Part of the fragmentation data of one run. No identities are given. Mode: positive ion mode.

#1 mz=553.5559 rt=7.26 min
++++ (over 50%): [535.5264]
+++ (20 to 50%): [265.2715 264.2681]
++ (5 to 20%): [517.5154 282.2782 283.2822]
+ (up to 5%): [253.2700 252.2679 505.5130]

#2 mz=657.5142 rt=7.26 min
++++ (over 50%): [527.4558 622.5416]
+++ (20 to 50%): [639.5087 657.5177]
++ (5 to 20%): [342.3080 450.4277 341.3031 356.2841 640.5569 355.2826 149.0738]
+ (up to 5%): [456.4149]

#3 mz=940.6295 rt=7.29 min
++++ (over 50%): [746.6001]
+++ (20 to 50%): [940.6267]
++ (5 to 20%): [184.0732]

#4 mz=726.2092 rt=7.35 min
++++ (over 50%): [337.2693 339.2883 585.5258]
+++ (20 to 50%): [388.2595]
++ (5 to 20%): [390.2732 462.2919 599.5046 81.0698]
+ (up to 5%): [265.2411]

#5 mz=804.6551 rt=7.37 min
++++ (over 50%): [746.6017]
++ (5 to 20%): [184.0736 804.6487 417.3355]
+ (up to 5%): [663.5671 388.2603]

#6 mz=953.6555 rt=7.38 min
++++ (over 50%): [759.6335]
++ (5 to 20%): [953.6645 184.0729]

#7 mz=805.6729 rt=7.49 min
++++ (over 50%): [770.6376 747.6031 788.6420]
+++ (20 to 50%): [664.5665 416.3219 415.3176 184.0728 608.5919 390.2760 391.2780]
++ (5 to 20%): [590.5757 790.6167 606.5519 788.6793 690.6411 608.5701 388.2886 746.5763]

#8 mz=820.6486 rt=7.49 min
++++ (over 50%): [762.5926]
++ (5 to 20%): [184.0728 635.5851 679.5615]
+ (up to 5%): [802.6417 762.6699 633.5685 803.6866]

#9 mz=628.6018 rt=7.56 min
++++ (over 50%): [628.5981]
+++ (20 to 50%): [264.2682]
++ (5 to 20%): [262.2523 610.5887 282.2779]
+ (up to 5%): [252.2677 598.5858 280.2610 250.2518]

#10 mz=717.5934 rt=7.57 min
++++ (over 50%): [340.2924 339.2888 576.5404]
+++ (20 to 50%): [378.2765 379.2791]
++ (5 to 20%): [325.2731 326.2763 699.5483 463.2980 392.2925 393.2936 462.2967 294.2875]
+ (up to 5%): [293.2843 575.5361 280.3006 281.3030 715.2589]

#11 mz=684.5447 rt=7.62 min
++++ (over 50%): [684.5521 339.2898 649.5737]
+++ (20 to 50%): [667.5280]
++ (5 to 20%): [385.2729 341.3038 649.5203 311.2374 383.3189 667.5760 293.2281]
+ (up to 5%): [429.0898 313.2685 159.1171 227.1805 247.2427 341.0154 509.4503]

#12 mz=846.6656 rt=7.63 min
++++ (over 50%): [788.6094 661.6081]
++ (5 to 20%): [184.0740]

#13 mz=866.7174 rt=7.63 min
++++ (over 50%): [866.7126]
++ (5 to 20%): [790.6505 628.5971]
+ (up to 5%): [808.6573 262.0501 59.0637 184.0736 610.5877 661.6086 264.2702 646.6061 681.5790 262.2546 788.6138]

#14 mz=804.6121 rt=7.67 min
++++ (over 50%): [804.6208]
+++ (20 to 50%): [746.5981]
++ (5 to 20%): [413.3035 184.0731 642.6270 392.2905]
+ (up to 5%): [663.5663 624.6130 607.5538 641.6194 605.5472 623.6097 769.6296 619.5696 622.6027 689.6341 536.3135 640.6151]

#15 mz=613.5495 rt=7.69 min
++++ (over 50%): [578.5085 613.5442]
+++ (20 to 50%): [315.2787 314.2760]
++ (5 to 20%): [339.2782 338.2766 340.2824 313.2713 316.2826 596.5187 577.5090 337.2705 576.5020]
+ (up to 5%): [341.2946 312.2620 265.2413 342.2991]

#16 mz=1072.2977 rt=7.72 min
++++ (over 50%): [1072.3027]
++ (5 to 20%): [371.0993 355.0716 445.1198 1037.2527 341.0168 429.0816]
+ (up to 5%): [281.0479 503.1091 1037.2922 429.1046 266.9969 297.0823 503.0950 840.6373 519.1355 184.0738 221.0860]

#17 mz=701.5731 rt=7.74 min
++++ (over 50%): [701.5766]
+++ (20 to 50%): [59.0629 495.2567 551.3394]
++ (5 to 20%): [495.2871 551.3087 439.1973 666.5710]
+ (up to 5%): [560.5115]

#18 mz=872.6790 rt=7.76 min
++++ (over 50%): [687.6243]
+++ (20 to 50%): [814.6285]
++ (5 to 20%): [184.0730]

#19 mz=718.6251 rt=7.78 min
++++ (over 50%): [718.6306]
+++ (20 to 50%): [100.1141 184.0741 577.5153]
++ (5 to 20%): [340.2895 603.5348]
+ (up to 5%): [380.2837 577.5472 341.3059 701.5782 603.5027 577.5669 83.0883 716.2576 59.0644 392.2941 125.0014]

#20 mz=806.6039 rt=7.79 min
++++ (over 50%): [806.5991]
+++ (20 to 50%): [417.3340]
++ (5 to 20%): [665.5823 390.2751 389.3063 184.0742]
+ (up to 5%): [418.3100 748.6193 540.3356 663.6195 292.3016 788.6003 422.3310 386.2679 392.2909 626.6052 185.0808 789.6620]

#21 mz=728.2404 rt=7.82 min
++++ (over 50%): [339.2897]
+++ (20 to 50%): [390.2749 587.5318]
++ (5 to 20%): [462.2999 464.3098]
+ (up to 5%): [305.2811 308.2922 135.1177 710.5200 247.2536 264.2680]

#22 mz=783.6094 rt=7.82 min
++++ (over 50%): [603.5877]
+++ (20 to 50%): [264.2686 621.5994 265.2719]
++ (5 to 20%): [602.5830 605.6030 642.5870 591.5892 620.5965 252.2677]
+ (up to 5%): [781.1401 604.6011 356.3528 253.2714 357.3538 590.5797 282.2774]

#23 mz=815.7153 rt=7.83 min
++++ (over 50%): [184.0735]
+++ (20 to 50%): [185.0765]
++ (5 to 20%): [186.0777 797.6728 813.0643]
+ (up to 5%): [653.6237 125.0003 635.6146]

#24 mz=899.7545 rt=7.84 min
++++ (over 50%): [782.6477 899.7643]
+++ (20 to 50%): [620.5959 841.6482 714.6368 800.6573 602.5801]
++ (5 to 20%): [602.6046 264.2686 184.0752 480.3383]
+ (up to 5%): [638.6063 713.6436 841.6967 839.6097 590.5699 840.6542]

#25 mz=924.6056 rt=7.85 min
++++ (over 50%): [924.6022 730.5743]
+++ (20 to 50%): [866.6580 195.0363]
++ (5 to 20%): [339.2891 392.2951 589.5549 184.0763]
+ (up to 5%): [739.6743 864.6248 462.2900 116.9713 307.3030]

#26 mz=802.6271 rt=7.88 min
++++ (over 50%): [802.6331 784.6506]
+++ (20 to 50%): [622.6044 640.6185]
++ (5 to 20%): [184.0731 604.5900 621.5952 264.2676 265.2704 603.5852]
+ (up to 5%): [767.6517 620.5934 592.5901 785.6639 602.5825 266.2759 605.6014 606.6051]

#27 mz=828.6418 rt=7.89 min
++++ (over 50%): [810.6666 793.6686 811.6785]
+++ (20 to 50%): [631.6155 648.6152 630.6044]
++ (5 to 20%): [768.5150 264.2672 613.6075 647.6108 629.6000 265.2718 666.6320 184.0728 649.6278]
+ (up to 5%): [628.5994 646.6078 618.6030]

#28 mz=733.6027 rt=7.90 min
++++ (over 50%): [592.5677]
+++ (20 to 50%): [340.2914 341.2936]
++ (5 to 20%): [394.2968 339.2883 342.2962 393.2953 591.5661 395.2978 392.2890]
+ (up to 5%): [590.5523 308.2989 184.0720 715.5614 464.3003 309.3033 465.3046]

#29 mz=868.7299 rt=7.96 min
++++ (over 50%): [868.7247]
+++ (20 to 50%): [792.6654]
++ (5 to 20%): [630.6145 810.6762]
+ (up to 5%): [264.2679 59.0633 612.6032 648.6250 865.9442]

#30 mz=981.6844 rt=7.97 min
++++ (over 50%): [787.6629]
+++ (20 to 50%): [981.6899]
++ (5 to 20%): [184.0721]

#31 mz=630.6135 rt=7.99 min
++++ (over 50%): [630.6137]
+++ (20 to 50%): [264.2679]
++ (5 to 20%): [612.5997 282.2776]
+ (up to 5%): [252.2680 600.6035]

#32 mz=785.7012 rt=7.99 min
++++ (over 50%): [767.6507 605.6019]
+++ (20 to 50%): [264.2683]
++ (5 to 20%): [587.5920 265.2717 604.5996 623.6133]
+ (up to 5%): [589.6085 586.5876 575.5913 282.2787 252.2675 283.2828]

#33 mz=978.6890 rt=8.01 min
++++ (over 50%): [978.6877]
+++ (20 to 50%): [766.6479 195.0349]
++ (5 to 20%): [604.5972 784.6656 622.6054]
+ (up to 5%): [264.2689 784.6344 784.5861 784.6979 792.6726 116.9671 586.5936 784.5573 184.0784]

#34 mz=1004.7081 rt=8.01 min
++++ (over 50%): [1004.7025 792.6598]
+++ (20 to 50%): [195.0350]
++ (5 to 20%): [810.6715 630.6134]
+ (up to 5%): [612.6034 810.5894 648.6259 264.2665 116.9699]

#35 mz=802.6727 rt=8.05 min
++++ (over 50%): [640.6196 802.6628 622.6089]
++ (5 to 20%): [661.5996 184.0723 604.5967]
+ (up to 5%): [784.6517 284.2929 356.3508 767.6536 785.6644]

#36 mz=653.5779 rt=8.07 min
++++ (over 50%): [576.5048 635.6124 380.2856 59.0632 356.2870 379.2833 382.3022 355.2818 548.4734]
+++ (20 to 50%): [381.2978 617.6065 408.3184 354.2726 407.3144 353.2680]
++ (5 to 20%): [339.2877 265.2675 264.2693]

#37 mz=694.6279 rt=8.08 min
++++ (over 50%): [579.5303 694.6198]
+++ (20 to 50%): [100.1135 59.0630]
++ (5 to 20%): [630.6139 634.4720 83.0897]
+ (up to 5%): [579.4969 60.0701 677.5040 676.6593 385.2703 321.2077 155.0131 74.0658 295.1897]

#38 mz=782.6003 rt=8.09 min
++++ (over 50%): [782.5975]
+++ (20 to 50%): [391.3185]
++ (5 to 20%): [641.5845 392.2896 395.3484]
+ (up to 5%): [393.3341 602.5774 388.2596 184.0730 633.5801 307.2985 390.2741 419.3492 264.2691 514.3278 764.6328 518.3554 363.2889]

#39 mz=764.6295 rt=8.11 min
++++ (over 50%): [764.6335]
+++ (20 to 50%): [575.4993 493.3842 465.3531]
++ (5 to 20%): [491.3690 467.3713]
+ (up to 5%): [184.0722 155.1060 747.6079 585.5759 549.4987 623.5022 519.3980 706.5319 109.1013 584.5591]

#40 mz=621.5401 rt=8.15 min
++++ (over 50%): [621.5405 603.5840 339.2885 603.5333]
+++ (20 to 50%): [262.2522 340.2914]
++ (5 to 20%): [263.2551 337.2717 341.3025 585.5748 604.5335 338.2764]
+ (up to 5%): [586.5217 529.4982 573.5760 265.2728 281.2657 280.2589]

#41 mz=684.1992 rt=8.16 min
++++ (over 50%): [684.1956]
+++ (20 to 50%): [429.0865]
++ (5 to 20%): [341.0156 355.0691 221.0845]
+ (up to 5%): [281.0501 400.9872 207.0312 295.1045 489.0574 667.1739 147.0656 266.9974 359.0247 324.9846 445.1069 73.0486 651.1539]

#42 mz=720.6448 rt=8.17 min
++++ (over 50%): [720.6345]
+++ (20 to 50%): [605.5451 100.1135]
++ (5 to 20%): [184.0716 579.5261 59.0633]
+ (up to 5%): [660.4792 660.5056 703.5491 718.2713 83.0890 376.2282 185.0750 319.1930 718.2993 582.4205 322.2133 321.2031]

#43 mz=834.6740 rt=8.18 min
++++ (over 50%): [834.6795]
+++ (20 to 50%): [655.6367 817.6884 637.6265]
++ (5 to 20%): [184.0732 654.6346 636.6263]
+ (up to 5%): [816.6537 619.6210 776.6226 185.0774 832.0266 816.6215]

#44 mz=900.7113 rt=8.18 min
++++ (over 50%): [842.6569]
+++ (20 to 50%): [900.7059]
++ (5 to 20%): [184.0733 715.6516]

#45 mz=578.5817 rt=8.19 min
++++ (over 50%): [578.5829]
+++ (20 to 50%): [266.2839 560.5735]
++ (5 to 20%): [312.3264 284.2922]

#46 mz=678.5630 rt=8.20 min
++++ (over 50%): [678.5617 381.2988]
+++ (20 to 50%): [407.3150 573.4850 379.2831]
++ (5 to 20%): [601.5172 661.5325]
+ (up to 5%): [263.2367 643.5248 245.2257 409.3305 237.2196 265.2523]

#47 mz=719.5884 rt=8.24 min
++++ (over 50%): [719.5814]
++ (5 to 20%): [59.0626 578.5213 341.3110 184.0731]
+ (up to 5%): [604.5327 684.6136 659.4922 319.2123 185.0789 361.2631 319.1795]

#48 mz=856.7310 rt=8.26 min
++++ (over 50%): [856.7240 838.6982]
++ (5 to 20%): [676.6451 780.6634 658.6337 659.5931 618.6122]
+ (up to 5%): [264.2675 675.6433 798.6721 657.6306 265.2709 694.6537 677.6079 395.3509 59.0629 339.2863 632.6186]

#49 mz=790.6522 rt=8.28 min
++++ (over 50%): [184.0726]
+++ (20 to 50%): [491.3687 493.3847 601.5116]
++ (5 to 20%): [185.0752 605.5440 649.6019]
+ (up to 5%): [788.1245 773.6130]

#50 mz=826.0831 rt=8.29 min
++++ (over 50%): [807.6841]
+++ (20 to 50%): [645.6298]
++ (5 to 20%): [262.2517 627.6215 263.2545 264.2685]
+ (up to 5%): [808.6830 646.6400 685.6064 644.6190 184.0741 615.6227 664.6545 663.6514 276.2692 628.6204 265.2697]

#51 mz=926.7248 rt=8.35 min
++++ (over 50%): [868.6740]
+++ (20 to 50%): [926.7199]
++ (5 to 20%): [184.0727 508.3644 866.6328]
+ (up to 5%): [448.3435]

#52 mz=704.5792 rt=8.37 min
++++ (over 50%): [704.5767 407.3141]
+++ (20 to 50%): [599.4983]
++ (5 to 20%): [687.5493 409.3286 405.2982]
+ (up to 5%): [263.2358 261.2195 550.6288 669.5374]

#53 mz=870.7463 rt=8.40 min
++++ (over 50%): [870.7366 794.6798]
+++ (20 to 50%): [632.6296]
++ (5 to 20%): [812.6910 59.0637 264.2683 614.6190]
+ (up to 5%): [184.0735 650.6393 867.9458]

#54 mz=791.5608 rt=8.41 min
++++ (over 50%): [195.0355 184.0729 606.5501]
+++ (20 to 50%): [791.5638]
++ (5 to 20%): [185.0761 186.0776 605.5416 116.9686 594.5777]
+ (up to 5%): [493.3858 492.3719 491.3699 612.5822 676.6496 125.0009]

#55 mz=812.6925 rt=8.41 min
++++ (over 50%): [794.6749 632.6247]
+++ (20 to 50%): [614.6152 264.2668]
++ (5 to 20%): [812.6852 650.6369 616.6324 602.6183 796.5256 282.2779 796.7441 252.2677 796.9561 795.8659 368.3870 796.2846]
+ (up to 5%): [792.1342 634.2757]

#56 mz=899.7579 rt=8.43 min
++++ (over 50%): [794.6804 812.6895]
+++ (20 to 50%): [632.6293 899.7556]
++ (5 to 20%): [264.2686 614.6187 841.7065 650.6420]

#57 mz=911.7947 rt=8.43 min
++++ (over 50%): [794.6814 812.6920]
+++ (20 to 50%): [911.7951 632.6292]
++ (5 to 20%): [264.2680 614.6183 650.6414]
+ (up to 5%): [493.3752 492.3706 851.6410]

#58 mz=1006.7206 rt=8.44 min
++++ (over 50%): [1006.7182 794.6807]
+++ (20 to 50%): [195.0358 812.6920]
++ (5 to 20%): [632.6296]
+ (up to 5%): [614.6181 264.2681 650.6401 116.9682]

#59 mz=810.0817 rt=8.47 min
++++ (over 50%): [419.3485 792.6682 630.6169 669.6160 421.3635 264.2656]
+++ (20 to 50%): [265.2697 648.6263 390.2741 184.0733]
++ (5 to 20%): [795.6832 626.5821 630.5845 618.6115 392.2983 750.5790 392.2798 627.5416]

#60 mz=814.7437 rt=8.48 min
++++ (over 50%): [796.6846 634.6362]
+++ (20 to 50%): [652.6520]
++ (5 to 20%): [633.6321 616.6254 264.2680 265.2712 184.0728 632.6284 615.6210 266.2750]
+ (up to 5%): [795.6807 618.6398 614.6185 794.6807 651.6426 604.6235 282.2774]

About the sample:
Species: Mus musculus
Material: sciatic nerve
Strain: BKS (C57BLKS/J)
Genotype: db/+ heterozygote
Method: QTOF positive mode
Time: 36 weeks of age
Treatment: high-fat diet (54% kcal lard)
Study: Metabolomics Workbench ST000780 - GNPS - High fat diet and sciatic nerves functions
Repository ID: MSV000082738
